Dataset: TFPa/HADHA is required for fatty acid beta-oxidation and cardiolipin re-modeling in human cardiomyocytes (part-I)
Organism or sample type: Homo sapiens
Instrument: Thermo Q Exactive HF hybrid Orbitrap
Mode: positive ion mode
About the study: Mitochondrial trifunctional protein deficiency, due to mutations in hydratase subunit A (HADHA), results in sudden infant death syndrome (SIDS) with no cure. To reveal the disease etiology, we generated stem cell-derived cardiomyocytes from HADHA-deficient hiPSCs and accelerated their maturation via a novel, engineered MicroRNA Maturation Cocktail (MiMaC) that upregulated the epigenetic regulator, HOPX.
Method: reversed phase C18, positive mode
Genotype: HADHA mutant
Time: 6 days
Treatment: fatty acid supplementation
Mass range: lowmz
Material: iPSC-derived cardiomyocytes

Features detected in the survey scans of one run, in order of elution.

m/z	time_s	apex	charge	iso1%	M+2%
198.1767	199	2.5e5	-	-	-
279.1451	199	1.7e5	-	-	-
214.0800	199	8.6e5	-	-	-
214.0739	200	3.4e5	-	-	-
943.4199	200	1.6e5	-	-	-
214.1008	200	7.2e5	-	-	-
221.5956	200	6.0e5	-	-	-
870.3446	200	4.7e5	1	37	-
928.4094	200	2.7e5	-	-	-
142.0038	200	2.1e5	-	-	-
221.3380	201	1.7e6	2	20	-
225.6016	201	1.4e6	-	-	-
225.8450	201	1.3e6	-	-	-
221.3448	201	1.1e6	-	-	-
893.8816	201	1.0e6	2	122	-
221.5886	201	1.0e6	-	-	-
225.8521	201	8.1e5	-	-	-
1000.5035	201	4.7e5	1	85	-
225.7195	201	3.9e5	-	-	-
929.4059	201	1.2e6	-	-	-
958.4572	201	1.0e6	1	56	23
944.4410	201	4.3e5	1	63	-
916.4092	201	3.7e5	2	111	-
905.3691	201	1.8e6	2	130	-
547.4581	201	9.5e5	-	-	-
965.3074	202	5.4e5	1	46	-
160.0228	202	4.2e5	-	-	-
923.3235	202	2.5e5	-	-	-
617.5366	202	2.5e5	-	-	-
214.1017	202	7.3e5	-	-	-
515.4572	202	1.8e5	-	-	-
131.1624	203	1.5e6	-	-	-
704.0097	203	1.6e5	-	-	-
211.1935	203	2.9e5	-	-	-
659.4820	203	2.7e5	2	79	-
681.4954	203	2.6e5	2	59	-
317.1150	203	2.3e5	-	-	-
381.2983	203	2.3e5	-	-	-
303.1469	203	1.9e5	-	-	-
130.1613	204	3.1e5	-	-	-
691.4185	205	1.1e6	1	49	-
490.4253	205	1.0e6	1	31	-
190.0498	205	3.3e5	-	-	-
167.0338	205	1.4e6	-	-	-
450.3577	205	1.4e6	1	30	-
209.0808	205	1.3e6	1	7	-
503.4570	205	1.3e6	1	34	-
191.0703	205	1.2e6	-	-	-
454.2928	205	1.0e6	1	38	-
798.5877	205	9.9e5	1	49	-
121.0285	205	6.8e5	-	-	-
261.1484	205	6.2e5	-	-	-
471.2250	205	5.6e5	1	27	38
505.4727	205	5.1e5	-	-	-
422.3260	205	4.5e5	-	-	-
481.2532	205	2.9e5	-	-	-
520.4358	205	2.7e5	-	-	-
449.3371	205	2.2e5	-	-	-
819.5156	205	2.1e5	-	-	-
153.1386	205	2.0e5	-	-	-
615.4550	206	3.6e5	2	66	-
214.0721	206	3.3e5	-	-	-
312.3261	206	3.1e5	-	-	-
371.3154	206	1.0e6	1	26	-
132.1383	206	4.1e5	-	-	-
388.3422	206	4.1e5	-	-	-
593.4419	206	4.0e5	2	68	-
165.0910	206	1.7e5	-	-	-
429.3727	206	1.6e5	-	-	-
571.4287	207	3.1e5	2	86	-
416.3731	207	2.0e5	-	-	-
386.3991	207	2.4e5	-	-	-
471.3805	207	2.2e5	-	-	-
636.4598	208	1.6e6	1	38	12
549.4155	208	3.3e5	2	71	-
425.4463	208	3.1e5	-	-	-
568.1917	208	2.5e5	-	-	-
360.3233	208	2.5e5	-	-	-
441.3337	208	2.1e5	-	-	-
470.3727	208	2.0e5	-	-	-
350.3415	208	2.0e5	-	-	-
448.3893	208	1.9e5	-	-	-
658.4413	208	1.6e5	-	-	-
487.3751	208	2.2e5	-	-	-
447.3829	209	2.8e5	-	-	-
527.4024	209	2.4e5	2	75	-
395.3130	209	3.5e5	1	25	-
164.9205	209	2.1e5	-	-	-
505.3892	210	2.2e5	2	75	-
531.4883	210	3.2e5	1	35	-
200.1919	210	1.6e5	-	-	-
483.3764	211	1.9e5	2	43	-
303.1468	211	1.7e5	-	-	-
170.0964	211	2.5e5	-	-	-
409.3786	212	3.9e5	-	-	-
579.2926	212	1.9e5	1	40	-
196.1591	212	1.6e5	-	-	-
131.1623	212	1.6e6	-	-	-
236.0732	212	7.4e5	-	-	-
138.0913	212	2.1e5	-	-	-
206.8939	212	1.6e5	-	-	-
461.3626	212	5.8e5	1	23	-
548.4674	212	2.8e5	-	-	-
517.4726	213	2.0e6	1	33	-
364.3572	213	1.2e6	1	27	-
317.1148	213	3.2e5	-	-	-
211.1934	213	3.3e5	-	-	-
505.4724	213	1.9e5	-	-	-
367.3183	214	1.9e5	-	-	-
473.3178	215	1.8e5	-	-	-
684.4968	216	7.9e5	1	48	10
225.2092	216	2.8e5	-	-	-
131.1623	216	1.6e6	-	-	-
399.4310	216	1.6e5	-	-	-
334.3077	217	3.2e5	-	-	-
216.9227	217	4.1e5	-	-	-
130.1613	217	3.3e5	-	-	-
226.9513	217	3.1e5	-	-	-
381.2977	217	3.0e5	-	-	-
350.2542	217	2.5e5	-	-	-
706.4784	217	1.8e5	-	-	-
519.4884	218	6.4e5	1	37	-
371.2403	218	2.9e5	-	-	-
455.4095	218	2.6e5	-	-	-
463.3780	218	2.4e5	-	-	-
164.9300	218	2.1e5	-	-	-
279.1410	218	1.9e5	-	-	-
214.0739	218	3.3e5	-	-	-
140.0682	218	2.7e5	-	-	-
259.1473	218	1.7e5	-	-	-
236.1675	218	1.0e6	1	11	-
382.3791	218	6.0e5	1	27	-
640.4327	218	1.8e5	-	-	-
476.3289	219	7.0e5	1	40	-
675.6761	219	5.5e5	1	51	-
546.4070	219	4.7e5	1	38	-
383.3994	219	4.4e5	1	37	-
459.3021	219	3.1e5	-	-	-
660.4952	219	1.7e5	-	-	-
543.4883	219	1.6e5	-	-	-
247.1664	219	1.6e5	-	-	-
138.0914	219	2.3e5	-	-	-
279.1767	219	1.7e5	-	-	-
303.1470	220	1.8e5	-	-	-
214.1052	220	3.4e5	-	-	-
702.2137	221	1.6e6	1	71	42
517.4726	221	7.3e5	1	32	-
135.0838	221	4.1e5	-	-	-
429.2402	221	2.7e5	-	-	-
548.4676	221	1.6e6	1	35	9
506.4205	221	1.0e6	1	33	9
483.3444	221	9.0e5	1	31	-
533.5043	221	8.8e5	1	34	-
562.4830	221	6.7e5	1	38	-
691.4184	221	2.8e5	-	-	-
278.8934	221	1.6e5	-	-	-
214.0991	222	7.4e5	-	-	-
471.1051	222	5.9e5	-	-	-
472.1127	222	5.6e5	-	-	-
473.1009	222	3.4e5	-	-	-
474.1100	222	2.7e5	-	-	-
218.9198	222	1.6e5	-	-	-
213.2301	223	2.1e5	-	-	-
214.9534	223	1.9e5	-	-	-
256.8206	224	2.1e5	-	-	-
180.1594	224	4.5e5	-	-	-
187.0616	225	6.0e5	-	-	-
463.3785	225	3.0e5	-	-	-
220.9344	225	1.6e5	-	-	-
901.3450	225	1.3e6	1	59	18
918.3719	225	1.2e6	1	61	16
923.3267	225	8.8e5	1	56	19
214.1016	225	8.1e5	-	-	-
946.4018	225	4.7e5	1	66	-
142.0040	225	1.8e5	-	-	-
988.4504	226	6.0e5	1	52	29
214.0739	226	3.8e5	-	-	-
214.1088	226	2.2e5	-	-	-
1002.4649	226	2.2e5	1	74	-
146.0634	226	1.7e5	-	-	-
135.0838	226	4.2e5	-	-	-
214.1467	227	1.9e5	-	-	-
710.5335	227	2.3e5	-	-	-
575.4899	228	5.5e5	1	34	-
645.5676	228	2.9e5	1	42	-
283.2744	228	2.3e5	-	-	-
441.2974	228	1.2e6	1	31	7
419.3155	228	1.8e6	1	29	5
214.9528	229	1.6e5	-	-	-
129.1023	229	5.0e5	-	-	-
465.3768	229	2.4e5	-	-	-
546.5075	230	2.0e5	-	-	-
130.1612	230	3.2e5	-	-	-
496.4000	230	2.5e5	-	-	-
361.2736	230	2.0e5	-	-	-
582.3940	231	3.3e5	1	49	-
719.5701	231	1.9e5	1	56	-
839.4802	231	1.6e5	1	55	-
533.5046	232	2.9e5	1	37	-
531.4885	232	7.8e5	1	37	-
367.2673	232	5.0e5	-	-	-
225.2092	232	3.1e5	-	-	-
553.4073	232	1.7e5	1	25	-
520.4361	233	3.2e5	1	32	-
550.4830	233	2.0e5	-	-	-
838.5580	233	1.8e5	1	54	-
843.5141	233	1.6e5	-	-	-
480.4056	233	4.0e5	1	28	-
817.4988	234	2.6e5	1	54	-
258.0975	234	2.3e5	-	-	-
463.3782	234	2.1e5	-	-	-
337.2737	234	8.5e5	1	26	-
642.2103	234	6.5e5	1	57	42
447.3832	234	5.8e5	1	27	-
788.5440	234	5.2e5	1	60	19
793.4988	234	4.3e5	1	47	-
776.5800	234	3.6e5	1	48	-
812.5437	234	3.5e5	1	46	-
815.4808	234	2.9e5	1	37	-
323.1966	234	2.8e5	-	-	-
771.5170	234	2.0e5	1	67	-
279.1771	234	1.8e5	-	-	-
214.1120	235	1.6e5	-	-	-
317.1148	235	3.9e5	-	-	-
559.5200	235	2.3e5	1	35	-
636.4965	236	1.5e6	1	46	10
211.1936	237	4.0e5	-	-	-
517.4725	237	1.7e5	1	39	-
455.3132	237	3.1e5	1	29	-
196.1801	237	1.6e5	-	-	-
433.3310	238	4.5e5	1	40	-
752.5220	238	3.3e5	1	39	-
228.1049	238	3.2e5	-	-	-
566.4785	238	2.1e5	-	-	-
496.3998	238	6.6e5	1	30	-
524.4309	238	3.2e5	-	-	-
414.4306	238	2.5e5	-	-	-
501.3548	238	1.8e5	-	-	-
366.3730	239	1.9e6	1	24	-
550.4832	239	7.0e5	1	44	-
453.4776	239	2.5e5	-	-	-
762.5274	239	1.8e5	-	-	-
480.4052	239	1.1e6	1	34	-
463.3782	239	1.0e6	-	-	-
508.4364	239	5.4e5	1	29	-
485.3599	239	4.3e5	1	38	-
135.0838	239	4.3e5	-	-	-
564.4985	239	2.2e5	1	51	-
339.2895	239	1.7e5	-	-	-
338.2326	240	2.5e5	-	-	-
198.1767	240	2.3e5	-	-	-
210.3149	240	1.7e5	-	-	-
188.0547	240	4.1e5	-	-	-
214.9532	240	2.1e5	-	-	-
214.0801	241	9.7e5	-	-	-
545.5043	241	7.4e5	1	46	-
662.5119	241	2.6e5	-	-	-
213.2305	241	2.0e5	-	-	-
592.4336	241	1.6e5	1	31	-
437.4098	242	1.7e5	-	-	-
279.1451	242	1.6e5	-	-	-
214.0705	242	2.9e5	-	-	-
447.3828	242	2.6e5	1	44	-
196.1592	242	1.7e5	-	-	-
1175.7023	243	4.5e5	1	48	18
483.4408	243	2.0e5	-	-	-
1197.6831	243	1.6e5	1	66	-
1153.7202	243	5.0e5	1	64	26
149.0203	243	2.9e5	-	-	-
675.5438	244	1.6e6	1	43	9
838.5593	244	6.8e5	1	43	14
712.5279	244	5.0e5	1	40	-
843.5147	244	4.1e5	1	45	-
547.5199	244	3.1e5	-	-	-
385.2735	244	2.4e5	1	38	-
865.4964	244	2.3e5	1	68	-
697.5257	244	2.2e5	1	59	-
821.5322	244	2.0e5	-	-	-
381.2829	244	2.8e5	-	-	-
196.1793	244	1.7e5	-	-	-
325.2204	245	7.6e5	-	-	-
594.4497	245	2.0e5	1	22	-
776.2327	245	8.9e5	1	72	59
352.2482	245	4.0e5	-	-	-
445.3675	245	3.5e5	-	-	-
446.3746	245	2.8e5	-	-	-
702.5070	245	2.5e5	1	49	-
429.3726	245	1.9e5	-	-	-
382.3232	245	1.7e5	-	-	-
132.1383	246	4.1e5	-	-	-
531.4884	246	2.6e5	1	42	-
152.0473	246	3.0e5	-	-	-
214.1088	246	1.7e5	-	-	-
485.3602	247	3.6e5	1	29	-
124.0870	247	3.5e5	-	-	-
187.0575	247	4.3e5	-	-	-
579.2926	247	2.0e5	-	-	-
371.2403	247	1.9e5	-	-	-
125.1074	248	2.8e5	-	-	-
214.1482	249	1.6e5	-	-	-
819.5150	249	7.8e5	1	48	-
723.5413	249	6.7e5	1	44	-
804.5542	249	6.4e5	1	51	17
764.5440	249	5.1e5	1	45	-
769.4989	249	4.5e5	1	46	-
435.3597	249	4.5e5	-	-	-
841.4978	249	3.6e5	1	52	-
747.5168	249	3.4e5	1	42	-
791.4817	249	3.1e5	1	44	-
545.5044	249	3.1e5	1	34	-
311.2581	249	2.4e5	-	-	-
313.2737	249	2.2e5	-	-	-
522.4649	249	2.1e5	-	-	-
700.4895	249	1.8e5	-	-	-
214.1018	250	8.5e5	-	-	-
538.3681	250	4.3e5	1	35	-
340.3574	250	3.3e5	-	-	-
561.5354	250	2.5e5	1	46	-
130.1646	250	1.6e5	-	-	-
463.3781	250	9.5e5	1	28	-
480.4047	250	7.2e5	1	41	-
908.3325	250	2.2e5	1	62	-
130.1653	250	1.6e5	-	-	-
814.5596	250	1.2e6	1	43	16
361.2736	250	6.1e5	1	25	-
797.5329	250	4.5e5	1	55	-
214.1053	251	3.6e5	-	-	-
949.3131	251	3.1e5	1	38	-
217.3393	251	1.6e6	2	16	-
942.4625	251	1.4e6	1	58	26
840.5749	251	1.4e6	1	54	15
984.5087	251	1.4e6	1	56	18
217.3461	251	9.2e5	-	-	-
217.5901	251	8.3e5	-	-	-
778.5379	251	8.0e5	1	54	-
728.5228	251	7.6e5	1	35	-
387.2893	251	6.7e5	-	-	-
221.5957	251	6.5e5	-	-	-
928.4436	251	6.1e5	1	45	-
927.4267	251	5.5e5	-	-	-
217.5969	251	5.2e5	-	-	-
907.3283	251	4.9e5	-	-	-
221.8465	251	3.9e5	-	-	-
221.6026	251	3.9e5	-	-	-
823.5487	251	3.6e5	1	29	-
788.5431	251	3.1e5	-	-	-
845.5303	251	2.8e5	-	-	-
221.8533	251	2.4e5	-	-	-
959.3416	251	2.4e5	-	-	-
887.5039	251	2.3e5	-	-	-
876.4608	251	2.2e5	-	-	-
998.5231	251	2.2e5	-	-	-
900.4149	251	1.9e5	-	-	-
457.3885	252	8.0e5	1	29	-
935.7522	252	5.4e5	1	55	-
780.5529	252	3.7e5	-	-	-
239.1154	252	2.2e5	-	-	-
502.4464	252	5.5e5	-	-	-
214.9530	252	2.3e5	-	-	-
213.2317	252	2.2e5	-	-	-
549.4878	253	1.7e5	-	-	-
547.3584	253	1.7e5	-	-	-
1054.4233	253	1.6e5	-	-	-
755.5207	253	3.5e5	1	54	-
537.3294	253	1.9e5	-	-	-
795.5147	254	1.8e6	1	49	-
559.5200	254	9.3e5	1	35	-
925.7467	254	3.7e5	1	61	-
558.5094	254	1.6e5	-	-	-
817.4970	254	7.5e5	1	50	-
448.3911	254	5.9e5	1	29	-
875.4548	254	2.0e5	-	-	-
820.5178	254	1.6e5	-	-	-
492.4408	255	7.7e5	1	36	-
548.5041	255	1.9e5	-	-	-
534.4881	255	1.7e5	-	-	-
427.3779	255	4.5e5	1	12	-
216.9228	255	2.0e5	-	-	-
449.3601	255	1.7e5	-	-	-
226.9514	255	1.6e5	-	-	-
383.3308	255	5.1e5	1	21	-
444.4047	255	4.6e5	1	30	-
854.5692	255	2.4e5	1	46	-
279.1450	255	2.0e5	-	-	-
472.4361	255	2.0e5	-	-	-
561.5350	255	1.8e5	-	-	-
214.1087	255	1.7e5	-	-	-
265.1435	256	2.3e5	-	-	-
214.1017	256	6.9e5	-	-	-
881.5150	257	2.0e6	1	55	20
859.5334	257	1.5e6	1	46	19
903.4977	257	9.0e5	1	43	15
130.1613	257	3.2e5	-	-	-
961.4543	257	1.6e5	1	59	30
447.3832	257	8.0e5	-	-	-
776.5200	257	6.8e5	1	50	15
547.5197	258	1.8e6	1	40	9
464.3732	258	2.2e5	-	-	-
225.2092	258	2.0e5	-	-	-
194.1173	258	3.8e5	-	-	-
